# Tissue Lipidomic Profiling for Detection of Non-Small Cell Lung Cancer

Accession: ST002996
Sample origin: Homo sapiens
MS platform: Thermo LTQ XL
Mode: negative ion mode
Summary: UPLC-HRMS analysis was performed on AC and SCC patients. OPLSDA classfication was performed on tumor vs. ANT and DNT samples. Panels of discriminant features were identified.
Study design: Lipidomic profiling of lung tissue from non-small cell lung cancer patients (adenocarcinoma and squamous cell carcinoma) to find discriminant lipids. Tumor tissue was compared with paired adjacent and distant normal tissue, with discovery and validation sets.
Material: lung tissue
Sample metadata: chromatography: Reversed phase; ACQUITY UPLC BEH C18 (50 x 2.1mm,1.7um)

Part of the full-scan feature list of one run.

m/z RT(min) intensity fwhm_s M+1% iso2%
519.3345 1.64 2.6e6 9 26 -
370.1405 1.64 2.1e6 22 - -
339.2002 1.64 1.3e6 16 19 -
278.0929 1.64 8.4e5 22 - -
426.2913 1.64 7.5e5 10 - -
518.3382 1.64 6.5e5 9 - -
371.1367 1.67 7.7e6 26 - -
355.3220 1.67 1.1e6 10 27 -
666.5371 1.67 6.8e5 9 - -
279.2330 1.67 6.2e5 13 21 -
435.2883 1.71 1.6e6 10 - -
445.3326 1.71 8.0e5 10 30 -
244.0673 1.71 7.1e5 20 - -
537.4162 1.71 5.7e5 18 41 -
403.2626 1.74 9.6e5 12 24 -
437.3040 1.78 1.9e6 8 25 -
554.3832 1.81 1.5e6 14 32 7
464.3151 1.84 3.2e7 14 25 4
806.4318 1.84 1.4e6 14 42 18
466.3314 1.90 4.8e6 13 25 5
455.1022 2.00 7.7e5 22 17 -
248.9603 2.08 9.4e5 12 5 -
174.9552 2.12 8.2e5 161 - -
299.2593 2.12 6.7e5 21 21 -
491.3202 2.14 8.6e5 10 36 -
293.1758 2.14 6.1e5 13 18 -
377.0858 2.16 1.8e6 29 - -
244.0673 2.16 9.0e5 20 9 -
339.2002 2.16 6.9e5 14 23 -
340.1299 2.16 6.1e5 13 - -
325.1846 2.16 6.1e5 14 24 -
217.0480 2.19 4.4e6 15 7 31
279.0893 2.19 2.1e6 23 12 -
281.2486 2.21 7.8e5 8 15 -
278.0929 2.23 5.9e5 21 - -
505.3360 2.27 1.6e6 9 34 -
379.0826 2.27 5.6e5 30 - -
465.3049 2.29 4.4e7 10 29 3
647.3843 2.29 1.6e6 12 40 9
170.8323 2.31 3.3e6 12 5 46
807.4215 2.31 1.1e6 12 53 14
249.0786 2.31 7.1e5 21 - -
174.8282 2.31 6.5e5 12 - -
173.0082 2.31 5.8e5 11 - -
126.9038 2.33 4.4e6 20 - -
168.8353 2.33 1.9e6 13 - -
508.3409 2.33 8.1e5 14 33 -
226.8009 2.33 6.1e5 181 - -
455.3187 2.37 1.3e6 8 28 5
479.3204 2.58 5.7e5 17 27 -
121.0394 2.66 5.8e5 143 - -
492.3464 2.70 1.0e6 15 28 6
509.3307 2.80 5.6e5 12 35 -
591.3911 2.84 8.4e5 14 37 7
355.2858 2.90 6.3e5 11 - -
455.1023 3.00 1.2e6 32 - -
248.9603 3.08 9.9e5 7 - -
493.3360 3.12 1.1e6 10 32 -
915.6006 3.15 6.1e5 12 63 17
217.0481 3.17 6.8e6 12 7 33
279.0893 3.17 3.2e6 13 10 -
170.8323 3.17 2.8e6 14 7 54
341.1261 3.17 2.0e6 15 15 -
168.8353 3.17 1.8e6 14 - -
249.0786 3.17 1.0e6 13 8 -
128.0089 3.17 7.9e5 15 - -
283.2643 3.17 6.3e5 12 24 -
595.4951 3.17 6.0e5 12 42 -
371.1368 3.19 6.4e6 15 15 3
377.0859 3.19 2.3e6 56 17 30
507.3518 3.19 1.9e6 10 32 4
505.3328 3.19 1.5e6 9 32 -
278.0929 3.19 8.2e5 12 - -
174.8283 3.19 6.8e5 14 - -
265.1480 3.19 5.8e5 13 14 -
126.9038 3.21 8.0e6 14 - -
370.1405 3.21 1.7e6 15 - -
244.0673 3.21 1.3e6 13 - -
522.3227 3.21 5.8e5 8 34 -
404.1048 3.23 3.4e6 58 13 4
815.4879 3.23 9.8e5 15 52 16
158.9745 3.25 5.9e5 15 - -
112.9843 3.27 1.3e7 29 - -
295.0647 3.31 3.6e6 23 - -
107.0237 3.33 5.5e5 247 - -
536.3725 3.35 7.3e5 12 29 6
791.4880 3.37 1.1e6 18 44 -
865.5036 3.39 1.6e6 9 54 18
767.4880 3.56 1.0e6 26 52 -
841.5037 3.58 1.8e6 9 54 -
455.1022 3.60 1.5e6 42 16 4
694.4675 3.60 8.7e5 9 38 10
817.5039 3.72 7.2e6 13 50 -
112.9843 3.78 9.4e6 49 - -
793.5037 3.91 6.6e6 14 51 -
743.4880 3.91 2.6e6 19 45 13
867.5193 3.91 9.7e5 12 56 -
446.3769 4.03 1.4e6 19 - -
769.5042 4.05 2.0e7 14 46 13
1111.6203 4.05 6.9e5 14 61 21
905.5198 4.11 7.1e5 12 55 -
843.5192 4.13 8.1e5 14 54 -
848.5459 4.26 5.7e5 27 57 -
881.5197 4.30 1.2e6 16 51 16
557.4580 4.30 6.9e5 36 37 -
819.5197 4.38 1.4e7 15 54 -
898.5616 4.46 7.3e5 10 57 18
857.5194 4.50 1.0e6 20 51 16
719.5356 4.54 6.9e6 12 44 11
845.5347 4.54 5.5e5 20 59 -
722.4988 4.57 3.3e6 12 40 11
767.4878 4.57 1.6e6 12 50 -
719.4886 4.63 1.1e6 19 38 11
795.5193 4.65 1.4e7 12 50 -
745.5515 4.67 6.8e6 12 46 11
821.5304 4.67 2.8e6 30 50 15
799.5336 4.69 1.2e6 15 - -
874.5613 4.71 1.6e6 15 53 16
748.5141 4.77 2.9e6 17 44 12
316.7392 4.77 1.6e6 14 - -
318.7374 4.77 7.9e5 13 - -
1151.7071 4.85 1.6e6 11 63 26
112.9842 4.89 3.8e6 12 - -
949.4006 4.98 1.0e6 9 61 54
945.5349 4.98 1.0e6 5 53 -
946.3993 4.98 8.4e5 8 87 -
953.5986 5.00 2.9e6 8 43 11
975.5815 5.00 2.1e6 9 43 25
573.4179 5.00 8.8e5 11 - -
132.0190 5.00 8.4e5 10 - -
943.4003 5.00 7.3e5 8 - -
778.5159 5.02 1.2e6 14 44 -
139.0058 5.02 1.1e6 19 - -
771.4050 5.02 5.9e5 12 - -
168.0193 5.02 5.7e5 56 - -
219.0451 5.04 4.7e6 19 11 -
1135.6195 5.04 2.8e6 10 47 38
771.4453 5.04 2.4e6 13 48 -
961.5854 5.04 1.5e6 14 50 -
1087.6205 5.04 1.4e6 12 55 29
771.4257 5.04 1.2e6 10 51 -
983.5690 5.04 6.9e5 12 - -
770.9277 5.04 6.7e5 6 - -
771.5199 5.07 5.6e8 11 46 13
793.5031 5.07 1.1e8 10 49 -
745.5033 5.07 8.3e7 11 48 12
795.5179 5.07 5.4e7 14 47 -
881.5192 5.07 2.2e7 9 50 -
770.5063 5.07 1.6e7 11 - -
743.4874 5.07 1.1e7 11 48 -
1113.6354 5.07 7.7e6 12 65 26
907.5343 5.07 7.1e6 10 60 -
850.5605 5.07 6.2e6 11 46 15
806.4975 5.07 3.2e6 8 - -
847.5509 5.07 1.9e6 16 - -
531.3494 5.07 1.5e6 9 32 -
192.8812 5.07 1.5e6 11 - -
1161.6343 5.07 1.4e6 10 65 -
845.5343 5.07 1.3e6 14 - -
383.3533 5.07 1.1e6 10 34 -
218.0512 5.07 1.1e6 18 - -
731.4876 5.07 1.1e6 12 70 -
869.5333 5.07 9.9e5 19 64 -
299.9189 5.07 9.7e5 8 - -
163.0601 5.07 9.6e5 13 - -
170.8323 5.07 8.3e5 13 - -
574.4180 5.07 7.4e5 9 - -
802.5511 5.07 7.4e5 13 - -
1111.6220 5.07 7.2e5 11 86 -
193.1319 5.07 6.9e5 12 - -
207.0673 5.07 6.2e5 13 - -
565.4319 5.07 5.9e5 9 - -
819.5188 5.09 7.5e7 10 53 -
181.0708 5.09 2.3e7 11 6 2
377.0856 5.09 1.8e7 9 16 30
807.5024 5.09 1.1e7 10 47 12
387.1145 5.09 1.1e7 8 17 4
341.1090 5.09 1.0e7 9 15 -
404.1045 5.09 9.6e6 10 12 -
112.9842 5.09 7.1e6 13 - -
786.5084 5.09 4.2e6 6 53 11
736.4924 5.09 4.0e6 6 30 -
128.0088 5.09 3.8e6 8 - -
295.0644 5.09 3.6e6 8 - -
733.5037 5.09 3.3e6 16 49 16
832.5135 5.09 2.7e6 8 - -
575.4122 5.09 2.0e6 8 33 -
871.5503 5.09 1.7e6 12 65 -
559.4735 5.09 1.6e6 9 27 -
563.2277 5.09 1.5e6 8 - -
783.5169 5.09 1.2e6 9 55 -
717.4719 5.09 1.2e6 11 36 -
710.4767 5.09 1.1e6 8 - -
455.1022 5.09 1.1e6 12 - -
831.5029 5.09 9.8e5 12 - -
557.4570 5.09 9.6e5 8 - -
561.2274 5.09 8.5e5 9 - -
560.2284 5.09 8.4e5 8 - -
817.5036 5.09 8.4e5 20 - -
843.5196 5.09 7.7e5 12 - -
